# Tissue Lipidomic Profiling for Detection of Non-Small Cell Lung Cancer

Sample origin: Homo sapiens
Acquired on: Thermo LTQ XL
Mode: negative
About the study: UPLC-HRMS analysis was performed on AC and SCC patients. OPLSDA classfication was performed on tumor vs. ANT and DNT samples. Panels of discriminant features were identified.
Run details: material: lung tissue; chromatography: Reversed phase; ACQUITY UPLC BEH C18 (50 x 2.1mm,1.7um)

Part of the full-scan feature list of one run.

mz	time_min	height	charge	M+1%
623.3212	1.02	8.0e4	-	-
300.2626	1.02	7.0e4	-	-
664.3255	1.02	5.7e4	-	-
295.2279	1.05	3.1e5	1	22
460.2837	1.05	2.9e5	1	27
1004.6222	1.05	2.4e5	-	-
423.2520	1.05	2.3e5	-	-
194.0466	1.05	2.2e5	-	-
462.2954	1.05	2.1e5	-	-
978.6047	1.05	1.7e5	-	-
635.3438	1.05	1.3e5	-	-
348.3022	1.05	1.2e5	-	-
392.2634	1.05	1.0e5	-	-
208.0621	1.05	9.3e4	-	-
409.2363	1.05	9.2e4	-	-
557.3224	1.05	8.3e4	-	-
210.8834	1.05	7.8e4	-	-
196.0508	1.05	6.9e4	-	-
153.0295	1.05	6.7e4	-	-
391.2257	1.08	5.0e5	1	22
417.2413	1.08	4.0e5	-	-
585.3051	1.08	1.8e5	-	-
488.3108	1.08	1.6e5	-	-
592.3021	1.08	1.6e5	-	-
435.2518	1.08	1.5e5	-	-
532.2987	1.08	1.5e5	-	-
135.0836	1.08	9.6e4	-	-
158.0714	1.08	9.0e4	-	-
851.4063	1.08	8.8e4	-	-
179.0353	1.08	7.8e4	-	-
216.0411	1.08	7.4e4	-	-
825.3902	1.08	7.2e4	-	-
145.0032	1.08	5.2e4	-	-
655.4223	1.12	3.9e5	-	-
769.4153	1.12	3.5e5	1	44
321.2106	1.12	3.4e5	-	-
634.3582	1.12	2.8e5	-	-
556.3036	1.12	2.5e5	-	-
520.2659	1.12	2.3e5	-	-
1061.6800	1.12	2.1e5	-	-
905.5643	1.12	1.8e5	-	-
610.3734	1.12	1.8e5	-	-
449.2677	1.12	1.3e5	-	-
634.3345	1.12	9.0e4	-	-
209.0826	1.12	6.9e4	-	-
497.2888	1.15	5.2e5	1	30
973.6279	1.15	4.7e5	1	47
506.3248	1.15	1.9e5	-	-
452.2460	1.15	1.9e5	-	-
478.2587	1.15	1.3e5	-	-
452.3118	1.15	1.3e5	-	-
223.7977	1.15	9.3e4	-	-
342.2652	1.15	8.6e4	-	-
180.0558	1.15	6.1e4	-	-
820.4114	1.18	4.0e5	1	42
506.2890	1.18	3.5e5	1	27
592.3626	1.18	3.3e5	-	-
931.5798	1.18	2.2e5	-	-
546.2822	1.18	1.6e5	-	-
660.3739	1.18	1.4e5	-	-
104.0240	1.18	1.1e5	-	-
191.0354	1.18	9.2e4	-	-
205.9182	1.18	7.6e4	-	-
213.0412	1.18	7.2e4	-	-
221.8000	1.18	6.7e4	-	-
204.9564	1.18	6.6e4	-	-
792.9420	1.22	3.2e5	-	-
550.3516	1.22	2.3e5	1	36
407.2568	1.22	2.1e5	-	-
207.0505	1.22	1.6e5	-	-
746.9374	1.22	1.5e5	-	-
289.0728	1.22	1.3e5	-	-
191.1070	1.22	1.1e5	-	-
1094.6558	1.22	9.9e4	-	-
161.0095	1.22	8.8e4	-	-
136.9981	1.22	6.9e4	-	-
193.0346	1.22	5.3e4	-	-
290.0690	1.25	4.6e5	-	-
163.9072	1.25	3.9e5	-	-
409.2728	1.25	3.7e5	1	28
504.3101	1.25	3.3e5	1	32
293.0689	1.25	2.5e5	-	-
466.3292	1.25	2.0e5	-	-
231.0314	1.25	2.0e5	-	-
216.0127	1.25	1.9e5	-	-
401.2465	1.25	1.7e5	-	-
375.2308	1.25	1.4e5	-	-
667.3083	1.25	1.3e5	-	-
233.0468	1.25	1.0e5	-	-
570.3781	1.25	9.2e4	-	-
308.9843	1.25	7.9e4	-	-
385.1163	1.25	7.8e4	-	-
275.0690	1.25	6.0e4	-	-
190.0250	1.25	5.4e4	-	-
111.0074	1.27	2.3e5	-	-
504.2713	1.27	1.8e5	1	46
873.5749	1.27	1.5e5	-	-
915.5852	1.27	1.2e5	-	-
166.0401	1.27	1.0e5	-	-
301.2174	1.27	8.1e4	-	-
395.2575	1.27	8.0e4	-	-
619.3666	1.27	6.9e4	-	-
591.3515	1.27	6.1e4	-	-
322.0830	1.29	2.0e5	-	-
165.9051	1.29	1.9e5	-	-
377.2463	1.29	1.3e5	-	-
534.3202	1.29	8.6e4	-	-
123.0551	1.29	8.0e4	-	-
117.0544	1.29	7.7e4	-	-
625.3371	1.29	7.5e4	-	-
339.2330	1.31	1.3e5	-	-
550.3156	1.31	1.2e5	-	-
381.0848	1.31	9.3e4	-	-
511.2651	1.31	8.3e4	-	-
211.0256	1.31	7.9e4	-	-
167.9026	1.31	7.5e4	-	-
948.5968	1.31	7.1e4	-	-
312.2546	1.31	6.9e4	-	-
600.3888	1.31	6.6e4	-	-
257.8420	1.31	6.5e4	-	-
210.0303	1.31	5.9e4	-	-
316.7393	1.34	2.7e5	-	-
804.4161	1.34	2.3e5	1	42
461.2931	1.34	2.1e5	-	-
255.8438	1.34	1.6e5	-	-
460.2971	1.34	7.9e4	-	-
369.2457	1.34	7.2e4	-	-
291.0724	1.34	6.2e4	-	-
219.0670	1.34	4.9e4	-	-
472.3648	1.38	2.5e5	1	34
465.3190	1.38	1.8e5	-	-
318.7374	1.38	1.4e5	-	-
583.2566	1.38	1.4e5	-	-
496.3761	1.38	1.0e5	-	-
694.4305	1.38	9.5e4	-	-
215.8372	1.38	8.3e4	-	-
579.2921	1.38	7.0e4	-	-
469.0216	1.41	2.1e5	-	-
780.4113	1.41	9.7e4	-	-
612.3892	1.48	4.9e5	1	34
585.3406	1.48	4.3e5	1	27
488.3148	1.48	2.5e5	-	-
613.3365	1.48	9.2e4	-	-
250.0447	1.48	6.4e4	-	-
425.3276	1.51	5.3e5	1	27
1091.7271	1.51	4.8e5	1	63
636.3502	1.51	4.3e5	1	40
145.0509	1.51	3.6e5	-	-
155.0353	1.51	2.7e5	-	-
207.0674	1.51	2.5e5	-	-
437.2684	1.51	2.2e5	-	-
558.3334	1.51	2.2e5	-	-
618.3629	1.51	2.0e5	-	-
162.0299	1.51	2.0e5	-	-
289.0556	1.51	1.8e5	-	-
278.0394	1.51	1.7e5	-	-
266.0881	1.51	1.6e5	-	-
143.0240	1.51	1.6e5	-	-
149.0345	1.51	1.6e5	-	-
184.0620	1.51	1.4e5	-	-
423.2891	1.51	1.4e5	-	-
163.0503	1.51	1.2e5	-	-
507.2735	1.51	1.2e5	-	-
193.0512	1.51	1.2e5	-	-
238.0731	1.51	1.1e5	-	-
537.3206	1.51	1.0e5	-	-
447.2968	1.51	1.0e5	-	-
225.0413	1.51	9.9e4	-	-
213.0775	1.51	8.9e4	-	-
126.0184	1.51	8.4e4	-	-
310.2391	1.51	7.6e4	-	-
132.0191	1.55	4.8e5	-	-
158.0349	1.55	4.0e5	-	-
239.0282	1.55	4.0e5	-	-
131.0352	1.55	3.3e5	-	-
154.9975	1.55	3.2e5	-	-
172.0507	1.55	3.1e5	-	-
169.0511	1.55	3.1e5	-	-
185.0461	1.55	3.0e5	-	-
325.0948	1.55	2.9e5	-	-
328.2322	1.55	2.8e5	-	-
465.3591	1.55	2.6e5	-	-
594.3780	1.55	2.2e5	-	-
421.1057	1.55	2.2e5	-	-
171.0667	1.55	2.2e5	-	-
184.0508	1.55	2.0e5	-	-
182.0463	1.55	1.6e5	-	-
465.2996	1.55	1.5e5	-	-
384.2582	1.55	1.4e5	-	-
367.2647	1.55	1.3e5	-	-
114.9885	1.55	1.3e5	-	-
633.3620	1.55	1.3e5	-	-
295.2280	1.55	1.2e5	-	-
175.0504	1.55	8.0e4	-	-
129.0181	1.57	4.8e5	-	-
115.0023	1.57	4.5e5	-	-
242.1760	1.57	3.9e5	-	-
439.3430	1.57	3.8e5	1	39
187.9411	1.57	2.7e5	-	-
358.2424	1.57	2.6e5	-	-
147.0189	1.57	2.5e5	-	-
311.1157	1.57	2.4e5	-	-
321.2106	1.57	2.4e5	-	-
159.0302	1.57	2.3e5	-	-
407.2574	1.57	2.2e5	-	-
197.0462	1.57	2.2e5	-	-
473.2823	1.57	2.2e5	-	-
391.2861	1.57	2.0e5	-	-
642.3626	1.57	1.9e5	-	-
236.1051	1.57	1.9e5	-	-
189.0568	1.57	1.8e5	-	-
176.0456	1.57	1.8e5	-	-
349.2416	1.57	1.8e5	-	-
199.0619	1.57	1.8e5	-	-
189.0410	1.57	1.8e5	-	-
509.3850	1.57	1.5e5	-	-
150.0298	1.57	1.5e5	-	-
197.0660	1.57	1.5e5	-	-
202.0616	1.57	1.3e5	-	-
203.0566	1.57	1.3e5	-	-
220.0623	1.57	1.3e5	-	-
792.4159	1.57	1.2e5	-	-
480.0193	1.57	1.1e5	-	-
532.9259	1.57	1.1e5	-	-
222.0416	1.57	1.1e5	-	-
485.3845	1.57	9.1e4	-	-
308.0406	1.57	9.0e4	-	-
221.0823	1.57	8.5e4	-	-
210.0779	1.57	8.1e4	-	-
259.0449	1.57	7.5e4	-	-
283.2641	1.59	5.1e5	1	21
329.2489	1.59	4.9e5	1	35
548.2972	1.59	4.3e5	1	23
390.2687	1.59	3.8e5	-	-
419.3165	1.59	3.7e5	-	-
409.2726	1.59	3.7e5	-	-
139.0059	1.59	3.6e5	-	-
309.1743	1.59	3.3e5	-	-
295.0835	1.59	2.8e5	-	-
301.0850	1.59	2.8e5	-	-
325.0777	1.59	2.7e5	-	-
452.3152	1.59	2.1e5	-	-
235.0626	1.59	2.1e5	-	-
443.3168	1.59	2.1e5	-	-
772.4778	1.59	2.0e5	-	-
453.3590	1.59	1.9e5	-	-
437.3276	1.59	1.9e5	-	-
353.2007	1.59	1.8e5	-	-
337.2057	1.59	1.7e5	-	-
260.0581	1.59	1.6e5	-	-
491.3742	1.59	1.4e5	-	-
392.3175	1.59	1.4e5	-	-
117.0194	1.59	1.4e5	-	-
610.2681	1.59	1.3e5	-	-
109.9983	1.59	1.3e5	-	-
221.1543	1.59	1.3e5	-	-
273.0607	1.59	1.2e5	-	-
818.4844	1.59	1.2e5	-	-
248.0287	1.59	1.1e5	-	-
307.0670	1.59	1.1e5	-	-
611.4903	1.59	1.0e5	-	-
185.0348	1.59	9.9e4	-	-
225.0777	1.59	9.5e4	-	-
105.0180	1.59	9.3e4	-	-
226.0365	1.59	9.0e4	-	-
134.0164	1.59	9.0e4	-	-
198.0778	1.59	8.9e4	-	-
191.0566	1.59	8.6e4	-	-
101.0230	1.59	8.4e4	-	-
266.0396	1.59	8.0e4	-	-
262.0446	1.59	8.0e4	-	-
166.0136	1.59	7.6e4	-	-
237.0779	1.59	7.6e4	-	-
250.0734	1.59	7.5e4	-	-
197.0824	1.59	6.9e4	-	-
589.4478	1.59	6.5e4	-	-
231.9314	1.60	4.8e5	-	-
285.2436	1.60	4.7e5	-	-
313.2389	1.60	3.4e5	-	-
519.4062	1.60	3.3e5	-	-
120.0781	1.60	3.1e5	-	-
248.0824	1.60	3.0e5	-	-
373.1415	1.60	2.9e5	-	-
265.0736	1.60	2.8e5	-	-
433.3326	1.60	2.3e5	-	-
524.3256	1.60	2.2e5	-	-
434.2949	1.60	2.1e5	-	-
323.2595	1.60	2.1e5	-	-
517.3903	1.60	2.0e5	-	-
453.3057	1.60	1.9e5	-	-
511.4000	1.60	1.6e5	-	-
195.0669	1.60	1.6e5	-	-
471.2773	1.60	1.6e5	-	-
383.3172	1.60	1.6e5	-	-
396.3486	1.60	1.5e5	-	-
297.1530	1.60	1.4e5	-	-
196.0509	1.60	1.4e5	-	-
466.3626	1.60	1.4e5	-	-
413.2722	1.60	1.4e5	-	-
265.0560	1.60	1.3e5	-	-
118.9913	1.60	1.3e5	-	-
370.2958	1.60	1.2e5	-	-
191.0454	1.60	1.2e5	-	-
213.0412	1.60	1.1e5	-	-
229.0251	1.60	1.1e5	-	-
393.3018	1.60	9.6e4	-	-
204.0408	1.60	9.4e4	-	-
169.0146	1.60	9.3e4	-	-
120.3289	1.60	9.3e4	-	-
210.0415	1.60	9.1e4	-	-
535.4007	1.60	9.0e4	-	-
321.2199	1.60	8.5e4	-	-
275.0691	1.60	8.1e4	-	-
172.0144	1.60	6.3e4	-	-
489.3239	1.64	3.8e5	-	-
173.0460	1.64	2.8e5	-	-
196.0621	1.64	1.9e5	-	-
407.3168	1.64	1.8e5	-	-
369.1211	1.64	1.8e5	-	-
449.2700	1.64	1.7e5	-	-
670.3755	1.64	1.6e5	-	-
279.0529	1.64	1.6e5	-	-
165.0188	1.64	1.5e5	-	-
463.2867	1.64	1.5e5	-	-
174.0664	1.64	1.4e5	-	-
397.2270	1.64	1.3e5	-	-
117.0184	1.64	1.3e5	-	-
292.0553	1.64	1.3e5	-	-
115.0195	1.64	1.2e5	-	-
449.2839	1.64	1.2e5	-	-
201.0411	1.64	1.2e5	-	-
161.0095	1.64	1.2e5	-	-
212.0572	1.64	1.2e5	-	-
187.0370	1.64	1.2e5	-	-
300.0884	1.64	1.1e5	-	-
281.1049	1.64	9.3e4	-	-
139.0137	1.64	8.3e4	-	-
468.3778	1.64	8.2e4	-	-
118.0285	1.64	7.5e4	-	-
342.1294	1.67	4.1e5	1	27
368.2629	1.67	3.4e5	1	35
160.0506	1.67	3.2e5	-	-
429.2666	1.67	3.2e5	-	-
421.3328	1.67	2.6e5	-	-
174.0300	1.67	1.5e5	-	-
530.1774	1.67	1.1e5	-	-
264.0774	1.67	1.1e5	-	-
541.3346	1.67	1.0e5	-	-
209.0825	1.67	1.0e5	-	-
198.0302	1.67	9.7e4	-	-
236.0574	1.67	9.4e4	-	-
802.4920	1.67	9.3e4	-	-
214.0616	1.67	8.0e4	-	-
116.0340	1.67	7.7e4	-	-
158.9745	1.71	5.4e5	-	-
134.0348	1.71	4.4e5	-	-
115.9194	1.71	3.7e5	-	-
157.0510	1.71	3.6e5	-	-
354.3015	1.71	2.3e5	-	-
573.4528	1.71	2.2e5	-	-
120.0190	1.71	1.8e5	-	-
211.0619	1.71	1.6e5	-	-
164.0455	1.71	1.6e5	-	-
447.3490	1.71	1.4e5	-	-
177.0297	1.71	1.2e5	-	-
116.9272	1.71	1.2e5	-	-
459.0599	1.71	1.2e5	-	-
175.0251	1.71	9.5e4	-	-
259.0224	1.71	6.9e4	-	-
144.9907	1.71	6.6e4	-	-
552.3673	1.74	4.8e5	-	-
531.1739	1.74	4.2e5	1	24
539.4324	1.74	2.7e5	-	-
187.0617	1.74	1.8e5	-	-
386.2738	1.74	1.2e5	-	-
171.0191	1.74	1.1e5	-	-
112.9883	1.74	9.9e4	-	-
532.3415	1.74	9.8e4	-	-
180.8587	1.74	9.7e4	-	-
110.0234	1.74	9.5e4	-	-
423.2898	1.74	9.0e4	-	-
259.0451	1.74	7.6e4	-	-
229.0726	1.74	5.5e4	-	-
467.3746	1.78	2.3e5	-	-
275.0401	1.78	1.4e5	-	-
801.4937	1.78	7.9e4	-	-
418.2998	1.81	3.0e5	-	-
195.0405	1.81	2.8e5	-	-
945.6329	1.81	2.1e5	-	-
405.2781	1.81	1.6e5	-	-
158.0813	1.81	6.7e4	-	-
123.0551	1.81	5.8e4	-	-
646.3945	1.84	4.1e5	1	38
552.3317	1.84	3.2e5	1	33
532.3023	1.84	2.8e5	1	27
226.9780	1.84	1.5e5	-	-
582.3785	1.84	1.3e5	-	-
196.9836	1.84	1.1e5	-	-
730.4677	1.84	6.8e4	-	-
140.0341	1.84	5.2e4	-	-
